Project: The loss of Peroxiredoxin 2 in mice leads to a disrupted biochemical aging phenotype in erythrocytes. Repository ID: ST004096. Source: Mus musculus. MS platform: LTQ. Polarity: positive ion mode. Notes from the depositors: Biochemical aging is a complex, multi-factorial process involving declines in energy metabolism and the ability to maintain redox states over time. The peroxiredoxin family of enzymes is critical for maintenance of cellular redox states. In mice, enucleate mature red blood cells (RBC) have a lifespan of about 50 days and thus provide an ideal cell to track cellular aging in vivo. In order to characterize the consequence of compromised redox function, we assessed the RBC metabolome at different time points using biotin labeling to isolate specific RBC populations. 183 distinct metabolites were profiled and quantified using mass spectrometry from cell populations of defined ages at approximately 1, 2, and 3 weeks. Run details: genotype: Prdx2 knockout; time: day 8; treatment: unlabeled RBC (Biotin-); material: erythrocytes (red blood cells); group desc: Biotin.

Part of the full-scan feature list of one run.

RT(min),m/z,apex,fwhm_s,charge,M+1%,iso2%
2.45,113.2,1.2e4,14,-,-,-
2.45,325.3,1.9e4,22,-,-,-
2.45,125.2,1.3e4,23,-,-,-
2.45,473.1,1.1e4,2,-,-,-
2.46,468.0,6.6e4,2,1,21,10
2.48,286.9,1.8e4,3,-,-,-
2.48,416.2,1.4e4,4,-,-,-
2.48,261.1,2.0e4,2,-,-,-
2.48,507.7,1.6e4,2,1,39,-
2.49,300.1,5.8e4,2,1,25,15
2.49,227.1,3.8e4,2,-,-,-
2.49,305.1,1.2e4,3,-,-,-
2.50,206.1,4.6e4,3,-,-,-
2.50,184.1,3.0e4,21,-,-,-
2.51,319.1,2.7e4,2,1,35,16
2.51,313.1,2.5e4,6,-,-,-
2.51,441.9,1.5e4,4,1,12,28
2.51,297.1,1.3e4,2,-,-,-
2.51,249.1,1.1e4,4,-,-,-
2.51,328.1,3.6e4,2,-,-,-
2.54,411.3,3.0e4,6,-,-,-
2.54,230.0,1.6e4,9,-,-,-
2.54,113.2,1.1e4,4,-,-,-
2.54,474.1,1.1e4,2,-,-,-
2.54,225.1,2.0e4,7,-,-,-
2.54,144.1,1.5e4,32,-,-,-
2.56,250.1,1.1e4,6,-,-,-
2.57,227.1,4.8e4,2,-,-,-
2.57,284.1,3.9e4,2,-,-,-
2.57,228.1,3.5e4,4,-,-,-
2.57,179.1,3.3e4,3,-,-,-
2.57,219.1,2.8e4,5,-,-,-
2.57,256.9,1.8e4,2,-,-,-
2.57,258.0,1.8e4,3,-,-,-
2.57,410.3,1.5e4,17,-,-,-
2.57,323.3,1.3e4,10,-,-,-
2.57,274.1,1.2e4,3,-,-,-
2.58,214.0,3.9e4,2,-,-,-
2.58,215.0,2.0e4,16,-,-,-
2.59,178.1,2.6e4,46,-,-,-
